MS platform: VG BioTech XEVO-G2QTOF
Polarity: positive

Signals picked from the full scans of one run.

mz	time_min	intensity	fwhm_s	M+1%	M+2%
623.427	10.86	4.0e2	1	-	-
845.484	10.86	3.5e2	1	-	-
656.266	10.86	5.8e2	1	-	-
672.412	10.86	5.7e2	1	-	-
615.408	10.86	4.6e2	1	-	-
609.452	10.87	7.1e2	2	-	-
313.272	10.87	5.8e2	2	-	-
975.553	10.87	3.3e2	0	-	-
613.488	10.87	8.7e2	2	-	-
599.412	10.87	6.9e2	1	-	-
771.493	10.87	4.8e2	1	-	-
600.430	10.87	4.2e2	1	-	-
110.020	10.87	8.8e2	3	-	-
712.451	10.87	7.8e2	3	43	-
614.482	10.87	6.3e2	2	-	-
595.248	10.87	5.8e2	1	-	-
771.520	10.87	5.5e2	1	-	-
716.566	10.87	5.0e2	2	-	-
757.574	10.87	6.3e2	1	-	-
820.538	10.87	4.2e2	2	-	-
751.502	10.87	3.5e2	1	-	-
713.467	10.87	4.8e2	2	-	-
259.171	10.87	3.4e2	1	-	-
758.563	10.88	9.4e2	2	-	-
633.403	10.88	4.2e2	0	-	-
600.450	10.88	3.9e2	1	-	-
753.490	10.88	3.5e2	2	-	-
190.957	10.88	3.5e2	3	-	-
783.572	10.88	9.0e2	3	-	-
754.501	10.88	8.9e2	2	-	-
613.481	10.88	6.0e2	1	-	-
510.424	10.88	3.7e2	2	-	-
674.430	10.88	6.2e2	3	-	-
223.990	10.88	4.4e2	2	-	-
421.362	10.88	3.7e2	1	-	-
596.256	10.88	3.6e2	1	-	-
759.580	10.88	3.5e2	2	-	-
171.150	10.88	3.4e2	2	-	-
674.456	10.88	5.3e2	2	-	-
617.417	10.88	3.7e2	1	-	-
581.414	10.89	9.8e2	1	-	-
111.020	10.89	8.4e2	2	-	-
750.524	10.89	5.6e2	1	-	-
750.496	10.89	4.4e2	1	-	-
482.403	10.89	4.1e2	0	-	-
614.501	10.89	3.6e2	1	-	-
714.472	10.89	8.0e2	3	-	-
962.483	10.89	4.8e2	1	-	-
675.456	10.89	3.5e2	2	-	-
758.574	10.89	8.5e2	1	-	-
761.485	10.89	7.4e2	2	44	26
635.405	10.89	6.7e2	1	-	-
582.417	10.89	5.6e2	1	-	-
818.519	10.89	3.3e2	1	-	-
757.548	10.89	8.7e2	1	-	-
713.454	10.89	5.8e2	1	-	-
940.563	10.89	5.3e2	1	59	37
526.431	10.89	4.9e2	3	-	-
259.168	10.89	4.2e2	1	-	-
821.529	10.89	3.7e2	0	-	-
510.450	10.89	3.4e2	1	-	-
658.523	10.89	3.3e2	4	-	-
752.483	10.89	6.9e2	4	-	-
651.386	10.89	5.0e2	1	-	-
102.127	10.89	3.4e2	1	-	-
267.268	10.90	7.1e2	3	-	-
377.324	10.90	5.2e2	2	-	-
223.990	10.90	4.4e2	2	-	-
940.549	10.90	4.0e2	2	-	-
591.496	10.90	3.9e2	3	-	-
547.354	10.90	3.6e2	2	-	-
606.350	10.90	5.2e2	1	-	-
755.514	10.90	4.7e2	1	-	-
571.462	10.90	3.8e2	0	-	-
259.171	10.90	3.5e2	2	-	-
591.377	10.90	5.2e2	1	-	-
512.417	10.90	4.4e2	2	-	-
283.263	10.90	9.7e2	3	-	-
525.398	10.90	7.7e2	3	-	-
754.524	10.90	7.2e2	4	-	-
282.280	10.90	6.4e2	2	-	-
356.272	10.90	5.7e2	1	-	-
280.264	10.90	5.1e2	2	-	-
675.443	10.90	4.4e2	4	-	-
759.569	10.90	4.3e2	2	-	-
975.541	10.90	4.3e2	3	36	-
757.569	10.90	9.6e2	2	-	-
356.284	10.90	4.8e2	3	-	-
700.472	10.90	3.6e2	2	55	-
570.457	10.91	7.7e2	3	-	-
783.578	10.91	5.7e2	2	-	-
750.519	10.91	5.6e2	2	-	-
817.442	10.91	3.5e2	2	-	-
627.455	10.91	3.5e2	3	-	-
335.259	10.91	3.4e2	3	-	-
509.401	10.91	3.3e2	3	-	-
595.400	10.93	8.0e2	2	46	34
630.432	10.93	6.4e2	2	-	-
659.493	10.93	5.3e2	2	-	-
633.406	10.93	5.1e2	2	-	-
149.929	10.93	4.8e2	3	-	-
406.291	10.93	4.2e2	3	-	-
524.373	10.93	4.1e2	2	-	-
625.309	10.93	4.0e2	2	-	-
319.285	10.93	9.6e2	1	-	-
452.395	10.93	9.6e2	2	32	-
617.423	10.93	9.1e2	2	-	-
652.382	10.93	8.9e2	3	-	-
401.266	10.93	5.4e2	2	-	-
547.364	10.93	5.4e2	3	-	-
954.612	10.93	3.8e2	4	-	-
364.341	10.93	8.2e2	1	-	-
466.417	10.93	8.2e2	2	-	-
407.337	10.93	7.2e2	2	-	-
242.247	10.93	5.6e2	2	-	-
633.419	10.93	5.3e2	3	-	-
591.389	10.93	5.0e2	4	-	-
468.384	10.93	4.0e2	2	-	-
466.401	10.93	8.3e2	2	-	-
510.415	10.93	4.2e2	2	-	-
313.274	10.93	3.9e2	2	-	-
422.382	10.94	8.7e2	3	-	-
377.327	10.94	7.3e2	2	-	-
614.475	10.94	6.6e2	2	-	-
635.401	10.94	6.2e2	3	-	-
723.471	10.94	4.4e2	0	-	-
613.476	10.94	3.5e2	2	-	-
298.079	10.94	3.4e2	1	-	-
251.048	10.94	3.4e2	1	-	-
438.374	10.94	3.3e2	1	-	-
714.473	10.94	8.7e2	3	-	-
601.411	10.94	3.4e2	1	-	-
614.487	10.94	6.9e2	1	-	-
750.507	10.94	3.8e2	3	-	-
467.413	10.94	4.7e2	3	-	-
627.474	10.94	4.2e2	3	-	-
101.072	10.94	4.2e2	1	-	-
502.085	10.94	5.2e2	1	-	-
503.329	10.94	6.2e2	1	-	-
381.244	10.94	5.5e2	1	-	-
313.268	10.94	3.3e2	0	-	-
371.100	10.95	8.8e2	2	-	-
421.352	10.95	7.8e2	3	-	-
591.380	10.95	5.9e2	0	-	-
281.053	10.95	5.7e2	1	-	-
524.370	10.95	3.7e2	1	-	-
609.276	10.95	3.4e2	1	-	-
697.404	10.95	4.1e2	1	-	-
357.236	10.95	3.7e2	1	-	-
581.417	10.95	3.7e2	1	-	-
679.452	10.95	3.4e2	3	-	-
297.081	10.95	9.7e2	1	32	43
616.432	10.95	5.0e2	1	-	-
361.234	10.95	4.9e2	1	-	-
429.087	10.95	4.2e2	2	-	-
607.249	10.95	3.9e2	1	-	-
373.094	10.95	3.3e2	1	-	-
149.045	10.95	3.3e2	1	-	-
445.119	10.95	7.0e2	2	-	-
614.479	10.95	5.5e2	1	-	-
964.497	10.95	5.3e2	1	-	-
429.094	10.95	4.5e2	1	-	-
371.259	10.95	3.5e2	1	-	-
752.483	10.95	3.5e2	1	-	-
372.103	10.95	3.5e2	2	-	-
623.289	10.95	3.3e2	1	-	-
422.374	10.95	5.9e2	1	-	-
338.342	10.95	5.0e2	3	-	-
237.127	10.95	4.6e2	1	-	-
527.428	10.95	4.0e2	1	-	-
658.512	10.96	4.9e2	1	-	-
654.377	10.96	4.2e2	1	-	-
571.462	10.96	4.1e2	1	-	-
641.439	10.96	3.7e2	6	-	-
965.527	10.96	4.6e2	2	-	-
613.489	10.96	4.4e2	1	-	-
704.501	10.96	4.1e2	2	-	-
782.556	10.96	9.7e2	1	-	-
338.275	10.96	4.9e2	1	-	-
598.430	10.96	4.6e2	2	-	-
602.450	10.96	4.3e2	1	-	-
510.447	10.96	7.2e2	1	-	-
609.262	10.96	4.3e2	2	39	-
88.076	10.96	4.2e2	1	-	-
643.447	10.96	4.1e2	1	-	-
758.577	10.96	3.9e2	1	-	-
603.445	10.96	3.5e2	1	-	-
144.983	10.96	8.9e2	2	-	-
756.566	10.96	7.8e2	2	-	-
282.283	10.96	6.4e2	2	-	-
942.574	10.96	5.3e2	2	-	-
281.244	10.96	4.8e2	1	-	-
352.330	10.96	3.6e2	1	-	-
613.425	10.96	3.5e2	1	-	-
614.486	10.97	5.7e2	1	54	-
335.154	10.97	5.6e2	2	-	-
954.620	10.97	4.1e2	3	-	-
953.552	10.97	4.0e2	1	-	-
579.404	10.97	7.4e2	2	-	-
109.101	10.97	6.9e2	2	-	-
584.439	10.97	5.9e2	1	-	-
779.526	10.97	5.0e2	1	-	-
625.444	10.97	4.8e2	1	-	-
392.314	10.97	4.5e2	1	-	-
334.159	10.97	4.3e2	1	-	-
637.413	10.97	3.7e2	1	-	-
358.296	10.97	3.5e2	2	-	-
954.591	10.97	3.5e2	1	-	-
817.469	10.97	7.0e2	1	-	-
503.350	10.97	5.5e2	1	-	-
334.152	10.97	5.1e2	1	-	-
137.132	10.97	4.7e2	1	-	-
289.214	10.97	3.8e2	1	-	-
643.458	10.97	3.6e2	1	-	-
332.152	10.97	3.5e2	1	-	-
611.390	10.97	3.3e2	1	-	-
261.220	10.97	8.3e2	2	-	-
243.210	10.97	5.3e2	1	-	-
745.491	10.97	4.6e2	1	-	-
509.409	10.97	4.5e2	1	-	-
783.562	10.97	4.4e2	1	-	-
133.100	10.97	3.7e2	1	-	-
603.433	10.97	7.5e2	1	-	-
633.424	10.97	6.7e2	1	-	-
223.170	10.97	5.2e2	1	-	-
610.372	10.97	4.6e2	2	-	-
592.392	10.97	3.7e2	2	-	-
824.561	10.97	3.3e2	2	-	-
754.496	10.97	3.3e2	2	-	-
196.063	10.98	7.4e2	1	-	-
609.275	10.98	6.9e2	1	-	-
654.385	10.98	4.7e2	1	-	-
632.405	10.98	4.3e2	2	-	-
277.214	10.98	4.2e2	2	-	-
754.515	10.98	4.2e2	1	71	-
289.219	10.98	3.6e2	1	-	-
627.393	10.98	3.6e2	1	-	-
826.510	10.98	3.5e2	2	-	-
465.381	10.98	9.7e2	3	-	-
190.957	10.98	9.5e2	3	-	-
584.426	10.98	7.4e2	1	-	-
123.117	10.98	6.9e2	2	-	-
209.154	10.98	4.6e2	2	-	-
182.983	10.98	3.7e2	2	-	-
161.131	10.98	3.6e2	1	-	-
607.295	10.98	3.4e2	1	-	-
584.449	10.98	3.4e2	1	-	-
163.112	10.98	9.7e2	2	-	-
422.387	10.98	9.1e2	2	-	-
233.154	10.98	8.1e2	2	-	-
635.420	10.98	7.8e2	3	-	-
281.244	10.98	6.4e2	2	-	-
221.155	10.98	6.1e2	2	-	-
417.277	10.98	5.5e2	1	-	-
649.400	10.98	4.7e2	1	-	-
986.590	10.98	4.6e2	1	-	-
579.389	10.98	4.3e2	1	-	-
673.435	10.98	4.0e2	1	-	-
745.482	10.98	3.6e2	1	-	-
580.398	10.98	3.5e2	1	-	-
147.116	10.98	3.4e2	1	-	-
273.186	10.98	3.3e2	1	-	-
582.402	10.98	9.5e2	2	-	-
778.526	10.98	8.1e2	2	-	-
1007.539	10.98	7.1e2	1	64	-
818.471	10.98	5.8e2	1	-	-
317.212	10.98	4.0e2	1	-	-
195.140	10.98	3.9e2	2	-	-
383.263	10.98	3.8e2	1	-	-
173.134	10.98	3.7e2	2	-	-
634.422	10.98	7.8e2	2	-	-
986.615	10.98	5.7e2	1	-	-
333.301	10.98	3.6e2	1	-	-
223.166	10.98	3.6e2	1	-	-
179.143	10.98	3.3e2	1	-	-
554.462	10.98	8.3e2	3	-	-
1007.520	10.98	6.5e2	2	-	-
635.410	10.98	5.2e2	2	-	-
824.549	10.98	5.0e2	1	-	-
598.480	10.98	4.4e2	1	-	-
591.493	10.98	3.5e2	1	-	-
582.418	10.99	8.2e2	1	-	-
631.403	10.99	6.7e2	2	-	-
584.413	10.99	4.9e2	1	-	-
392.273	10.99	4.1e2	1	-	-
393.277	10.99	3.5e2	1	-	-
583.406	10.99	7.1e2	2	-	-
672.429	10.99	5.1e2	1	37	-
584.437	10.99	5.0e2	1	-	-
501.355	10.99	3.7e2	2	-	-
631.389	10.99	3.6e2	1	-	-
280.098	10.99	3.4e2	2	-	-
511.443	10.99	5.8e2	2	-	-
646.427	10.99	4.6e2	2	-	-
423.389	10.99	4.3e2	1	-	-
182.124	10.99	3.6e2	2	-	-
614.485	10.99	5.6e2	1	-	-
438.377	10.99	5.5e2	2	-	-
315.195	10.99	4.2e2	2	-	-
647.390	10.99	4.2e2	1	-	-
299.196	10.99	3.5e2	3	-	-
489.386	10.99	3.4e2	1	-	-
587.411	10.99	8.8e2	1	-	-
583.420	10.99	6.9e2	1	-	-
146.979	10.99	6.7e2	2	-	-
570.459	10.99	6.3e2	2	-	-
573.393	10.99	5.2e2	1	-	-
641.443	10.99	4.2e2	3	-	-
291.197	10.99	4.0e2	1	-	-
818.446	10.99	3.5e2	2	-	-
381.242	11.00	7.5e2	1	-	-
415.282	11.00	8.7e2	3	-	-
598.398	11.00	7.9e2	1	-	-
655.366	11.00	7.3e2	1	-	-
587.401	11.00	4.9e2	1	-	-
779.532	11.00	4.3e2	1	-	-
613.392	11.00	3.6e2	1	-	-
614.390	11.00	3.3e2	2	-	-
282.273	11.00	3.5e2	0	-	-
377.326	11.00	9.5e2	3	-	-
557.096	11.00	6.4e2	1	-	-
781.545	11.00	6.1e2	1	-	-
504.338	11.00	5.5e2	3	45	-
371.261	11.00	4.1e2	1	-	-
671.376	11.00	4.0e2	3	-	-
658.514	11.00	3.9e2	1	-	-
555.473	11.00	3.7e2	1	-	-
246.229	11.00	3.3e2	1	-	-
817.443	11.00	6.1e2	1	-	-
963.498	11.00	5.3e2	2	-	-
537.167	11.00	4.1e2	1	-	-
581.414	11.01	8.9e2	1	-	-
188.961	11.01	7.7e2	1	-	-
305.172	11.01	5.9e2	1	-	-
582.425	11.01	4.2e2	1	-	-
717.584	11.01	3.8e2	1	-	-
631.411	11.01	4.4e2	1	-	-
782.557	11.01	4.4e2	1	-	-
383.211	11.01	4.0e2	1	-	-
661.401	11.01	3.9e2	1	-	-
381.238	11.01	5.6e2	1	-	-
355.288	11.01	5.4e2	2	-	-
1007.540	11.01	5.3e2	1	-	-
171.149	11.01	5.0e2	3	-	-
460.304	11.01	5.0e2	1	-	-
655.404	11.01	4.6e2	1	57	-
554.470	11.01	3.5e2	2	-	-
232.104	11.01	6.4e2	2	-	-
847.448	11.01	5.5e2	1	48	-
633.426	11.01	5.0e2	1	-	-
679.428	11.01	4.2e2	1	-	-
511.435	11.01	3.8e2	0	-	-
196.062	11.01	5.6e2	1	-	-
379.264	11.02	6.3e2	2	-	-
756.549	11.02	5.7e2	1	-	-
232.107	11.02	4.3e2	1	-	-
289.175	11.02	3.7e2	2	-	-
203.107	11.02	8.9e2	4	-	-
363.243	11.02	7.2e2	1	-	-
381.244	11.02	6.9e2	1	-	-
438.382	11.02	4.5e2	1	-	-
613.401	11.02	4.3e2	1	-	-
633.404	11.02	4.3e2	1	63	-
618.431	11.02	3.5e2	1	40	-
423.388	11.02	3.3e2	1	-	-
526.429	11.02	7.4e2	4	33	-
503.349	11.02	5.4e2	1	-	-
163.113	11.02	4.6e2	2	-	-
338.339	11.02	4.4e2	2	-	-
755.524	11.02	4.1e2	1	-	-
149.024	11.02	3.5e2	4	-	-
408.300	11.02	8.3e2	1	-	-
283.262	11.02	8.0e2	2	-	-
635.414	11.02	6.6e2	2	-	-
175.076	11.02	4.9e2	1	-	-
448.308	11.02	3.4e2	2	-	-
591.387	11.02	8.2e2	4	31	-
782.567	11.02	4.3e2	1	-	-
267.264	11.02	4.1e2	1	-	-
817.455	11.03	6.7e2	2	-	-
445.303	11.03	4.1e2	2	-	-
536.162	11.03	6.1e2	4	-	-
392.284	11.03	5.2e2	1	-	-
157.100	11.03	4.1e2	1	-	-
1007.528	11.03	4.0e2	1	-	-
305.172	11.03	4.7e2	2	-	-
679.438	11.03	4.5e2	1	47	-
111.019	11.03	3.9e2	1	-	-
462.317	11.03	3.6e2	1	-	-
638.311	11.03	3.5e2	1	-	-
146.980	11.04	7.9e2	1	-	-
511.436	11.04	4.0e2	2	-	-
163.110	11.04	3.8e2	2	-	-
555.526	11.04	3.6e2	2	-	-
288.166	11.04	6.1e2	1	-	-
558.094	11.04	4.8e2	1	-	-
379.269	11.04	5.9e2	1	-	-
422.391	11.04	5.7e2	1	-	-
157.101	11.04	4.5e2	3	-	-
196.068	11.04	3.7e2	2	-	-
